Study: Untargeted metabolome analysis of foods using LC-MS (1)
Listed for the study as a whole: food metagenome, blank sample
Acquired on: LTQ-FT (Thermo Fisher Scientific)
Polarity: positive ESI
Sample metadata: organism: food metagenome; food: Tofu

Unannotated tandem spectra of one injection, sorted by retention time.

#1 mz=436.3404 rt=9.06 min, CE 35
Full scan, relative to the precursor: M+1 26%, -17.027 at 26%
• 417.943; 6
• 391.172; 100
• 279.122; 4

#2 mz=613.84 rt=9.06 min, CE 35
• 605.278; 86
• 596.182; 60
• 538.173; 100

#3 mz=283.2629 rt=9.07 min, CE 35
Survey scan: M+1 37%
• 265.235; 100
• 262.021; 7
• 247.189; 53
• 243.216; 11
• 242.014; 40
• 241.057; 10
• 199.077; 6
• 195.024; 4
• 177.093; 9
• 168.975; 10
• 148.889; 8
• 95.074; 13

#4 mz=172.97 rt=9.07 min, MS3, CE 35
• 116.868; 100
• 114.735; 89

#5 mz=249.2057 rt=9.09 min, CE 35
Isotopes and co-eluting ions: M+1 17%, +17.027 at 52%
• 230.968; 12
• 174.882; 8
• 173.000; 100
• 158.965; 8
• 114.931; 26
• 114.130; 5

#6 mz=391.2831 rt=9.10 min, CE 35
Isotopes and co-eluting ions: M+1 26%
• 383.274; 100
• 378.075; 34
• 370.433; 9
• 358.728; 13
• 279.945; 5
• 261.189; 19
• 259.849; 22
• 230.162; 5
• 167.015; 17
• 150.036; 25
• 149.067; 40

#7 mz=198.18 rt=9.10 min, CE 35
• 181.116; 9
• 180.125; 27
• 177.162; 26
• 163.138; 33
• 156.819; 90
• 155.801; 7
• 151.888; 32
• 142.120; 28
• 134.922; 14
• 128.060; 16
• 124.900; 30
• 124.106; 4
• 121.036; 85
• 114.069; 21
• 106.898; 19
• 104.856; 10
• 100.096; 52
• 96.954; 85
• 96.030; 9
• 93.120; 7
• 85.028; 16
• 84.023; 6
• 82.933; 100
• 68.929; 53

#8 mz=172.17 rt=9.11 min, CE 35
• 130.860; 100

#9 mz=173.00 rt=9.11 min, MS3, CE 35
• 128.992; 100
• 116.853; 92
• 115.007; 37

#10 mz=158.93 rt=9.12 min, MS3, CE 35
• 117.708; 4
• 114.833; 79
• 112.793; 9
• 96.842; 100
• 51.621; 13

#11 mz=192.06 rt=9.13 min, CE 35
• 183.055; 66
• 171.132; 91
• 164.021; 10
• 150.931; 100
• 148.882; 24
• 145.861; 39
• 135.915; 10
• 119.016; 14

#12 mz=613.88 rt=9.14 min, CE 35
• 567.673; 100
• 483.123; 98
• 246.387; 14

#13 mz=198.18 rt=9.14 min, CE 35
• 177.188; 84
• 174.962; 31
• 156.935; 80
• 155.118; 32
• 151.986; 39
• 142.009; 17
• 127.970; 18
• 120.943; 89
• 106.973; 10
• 96.941; 30
• 92.996; 17
• 82.919; 100
• 66.975; 13

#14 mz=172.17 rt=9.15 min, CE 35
• 130.872; 100

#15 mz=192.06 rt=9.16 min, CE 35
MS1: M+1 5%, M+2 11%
• 173.998; 69
• 171.160; 84
• 163.989; 57
• 156.074; 100
• 148.176; 13
• 136.004; 46

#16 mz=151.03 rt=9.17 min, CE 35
• 130.383; 11
• 127.852; 10
• 109.840; 100

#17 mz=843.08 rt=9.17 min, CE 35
• 819.296; 100
• 479.186; 13

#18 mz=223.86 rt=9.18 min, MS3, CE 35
• 200.865; 26
• 182.950; 100

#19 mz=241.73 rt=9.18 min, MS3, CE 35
• 233.737; 37
• 223.911; 100

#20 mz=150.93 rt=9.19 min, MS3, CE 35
• 127.860; 9
• 109.817; 100

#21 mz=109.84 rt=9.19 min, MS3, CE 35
• 81.923; 24
• 65.885; 100

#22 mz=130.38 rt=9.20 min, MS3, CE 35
• 127.897; 16
• 118.803; 100
• 109.970; 85

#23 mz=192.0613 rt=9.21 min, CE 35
• 179.892; 11
• 164.037; 53
• 150.813; 100
• 135.946; 17

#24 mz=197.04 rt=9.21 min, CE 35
• 176.209; 14
• 150.966; 100

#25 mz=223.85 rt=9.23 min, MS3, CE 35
• 200.805; 26
• 182.880; 100

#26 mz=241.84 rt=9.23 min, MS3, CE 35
• 223.924; 100
• 194.236; 6

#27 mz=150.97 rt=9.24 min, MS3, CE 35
• 127.775; 12
• 109.921; 100

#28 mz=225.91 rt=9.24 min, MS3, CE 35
• 202.919; 25
• 184.888; 100

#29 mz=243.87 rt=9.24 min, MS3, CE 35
• 225.930; 100

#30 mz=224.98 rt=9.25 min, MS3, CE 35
• 201.916; 25
• 183.886; 100
• 182.924; 10

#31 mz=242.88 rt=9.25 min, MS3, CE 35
• 224.937; 100

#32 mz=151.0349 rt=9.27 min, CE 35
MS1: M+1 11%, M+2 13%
• 130.350; 7
• 127.843; 8
• 109.836; 100

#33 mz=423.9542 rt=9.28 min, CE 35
• 382.937; 100

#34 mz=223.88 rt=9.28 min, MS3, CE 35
• 200.864; 25
• 182.900; 100

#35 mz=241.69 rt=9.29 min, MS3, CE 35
• 223.916; 100

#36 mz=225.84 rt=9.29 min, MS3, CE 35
• 202.802; 28
• 184.930; 100
• 184.091; 4

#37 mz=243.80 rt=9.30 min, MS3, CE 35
• 225.841; 100

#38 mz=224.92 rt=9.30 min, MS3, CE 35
• 201.905; 23
• 183.901; 100
• 183.020; 10

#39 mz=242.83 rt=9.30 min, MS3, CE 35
• 225.032; 100

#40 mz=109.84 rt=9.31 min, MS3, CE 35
• 99.728; 6
• 81.869; 44
• 68.875; 6
• 65.873; 100
